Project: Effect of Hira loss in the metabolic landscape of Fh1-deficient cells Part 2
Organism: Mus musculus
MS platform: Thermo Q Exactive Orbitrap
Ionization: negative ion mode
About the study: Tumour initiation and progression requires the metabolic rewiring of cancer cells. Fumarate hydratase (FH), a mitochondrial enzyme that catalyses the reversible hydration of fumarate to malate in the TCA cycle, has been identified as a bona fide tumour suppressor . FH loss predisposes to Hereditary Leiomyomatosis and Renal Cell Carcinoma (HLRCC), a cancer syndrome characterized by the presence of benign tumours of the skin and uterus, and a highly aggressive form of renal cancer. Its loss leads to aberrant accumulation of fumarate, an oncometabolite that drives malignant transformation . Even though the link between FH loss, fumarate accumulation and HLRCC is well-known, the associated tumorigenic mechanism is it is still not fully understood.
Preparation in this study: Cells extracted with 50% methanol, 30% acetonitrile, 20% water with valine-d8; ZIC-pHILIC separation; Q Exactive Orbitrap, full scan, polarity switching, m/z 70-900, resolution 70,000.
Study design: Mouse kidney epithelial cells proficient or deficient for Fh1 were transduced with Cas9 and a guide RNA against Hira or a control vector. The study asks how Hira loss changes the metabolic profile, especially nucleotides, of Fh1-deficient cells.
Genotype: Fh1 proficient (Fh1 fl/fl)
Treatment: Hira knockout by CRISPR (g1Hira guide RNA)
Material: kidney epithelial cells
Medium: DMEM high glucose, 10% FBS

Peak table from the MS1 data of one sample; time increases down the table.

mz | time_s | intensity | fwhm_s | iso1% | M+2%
85.030 | 1340 | 4.8e5 | 8 | - | -
142.051 | 1340 | 7.4e4 | 6 | - | -
118.918 | 1342 | 7.0e4 | 10 | - | -
85.030 | 1349 | 4.7e5 | 8 | - | -
106.041 | 1349 | 1.0e5 | 9 | - | -
129.019 | 1354 | 1.2e5 | 323 | - | -
85.030 | 1355 | 4.7e5 | 22 | - | -
429.184 | 1355 | 1.8e5 | 46 | - | -
91.040 | 1358 | 2.5e5 | 10 | - | -
142.051 | 1358 | 7.9e4 | 19 | - | -
73.030 | 1359 | 7.1e5 | 15 | - | -
74.991 | 1359 | 1.7e5 | 27 | - | -
117.019 | 1360 | 6.1e5 | 135 | - | -
101.025 | 1360 | 3.2e5 | 33 | - | -
84.009 | 1361 | 5.0e5 | 15 | - | -
75.009 | 1366 | 2.3e5 | 54 | - | -
84.009 | 1368 | 4.7e5 | 8 | - | -
80.965 | 1368 | 2.5e5 | 19 | - | -
142.051 | 1369 | 8.5e4 | 19 | - | -
98.025 | 1372 | 7.0e5 | 11 | - | -
106.041 | 1372 | 1.0e5 | 14 | - | -
73.030 | 1373 | 7.4e5 | 15 | - | -
84.009 | 1374 | 5.4e5 | 42 | - | -
85.030 | 1374 | 5.1e5 | 11 | - | -
80.965 | 1378 | 2.4e5 | 10 | - | -
73.030 | 1384 | 7.1e5 | 9 | - | -
91.040 | 1384 | 2.5e5 | 118 | - | -
98.025 | 1388 | 6.8e5 | 17 | - | -
87.009 | 1388 | 3.9e5 | 23 | - | -
73.030 | 1391 | 7.8e5 | 10 | - | -
74.991 | 1392 | 1.9e5 | 92 | - | -
138.020 | 1395 | 9.5e5 | 172 | - | -
112.052 | 1401 | 3.5e5 | 59 | - | -
73.030 | 1405 | 7.4e5 | 23 | - | -
80.965 | 1406 | 2.7e5 | 28 | - | -
142.051 | 1406 | 8.0e4 | 28 | - | -
98.025 | 1410 | 6.9e5 | 8 | - | -
101.064 | 1412 | 6.6e4 | 28 | - | -
89.025 | 1415 | 6.7e5 | 26 | - | -
80.965 | 1415 | 2.8e5 | 83 | - | -
101.065 | 1418 | 6.6e4 | 8 | - | -
98.025 | 1420 | 7.4e5 | 12 | - | -
87.009 | 1426 | 4.1e5 | 59 | - | -
75.009 | 1428 | 2.0e5 | 23 | - | -
98.025 | 1433 | 7.2e5 | 20 | - | -
89.025 | 1435 | 6.2e5 | 8 | - | -
84.009 | 1438 | 4.9e5 | 47 | - | -
73.030 | 1439 | 7.2e5 | 17 | - | -
101.024 | 1439 | 2.7e5 | 11 | - | -
106.041 | 1440 | 7.0e4 | 18 | - | -
85.030 | 1446 | 5.0e5 | 15 | - | -
75.009 | 1446 | 2.0e5 | 11 | - | -
117.019 | 1449 | 5.2e5 | 15 | - | -
103.999 | 1453 | 2.9e5 | 89 | - | -
75.009 | 1453 | 2.0e5 | 13 | - | -
73.030 | 1457 | 7.2e5 | 9 | - | -
85.030 | 1460 | 5.1e5 | 14 | - | -
89.025 | 1463 | 6.5e5 | 39 | - | -
129.056 | 1463 | 3.7e5 | 233 | - | -
101.024 | 1466 | 2.8e5 | 13 | - | -
98.025 | 1467 | 6.7e5 | 13 | - | -
117.019 | 1468 | 5.4e5 | 6 | - | -
106.041 | 1471 | 1.7e5 | 6 | - | -
117.019 | 1472 | 5.2e5 | 10 | - | -
85.030 | 1475 | 5.4e5 | 17 | - | -
101.064 | 1482 | 6.8e4 | 37 | - | -
96.009 | 1486 | 2.8e5 | 15 | - | -
117.019 | 1487 | 5.1e5 | 15 | - | -
80.965 | 1493 | 2.3e5 | 5 | - | -
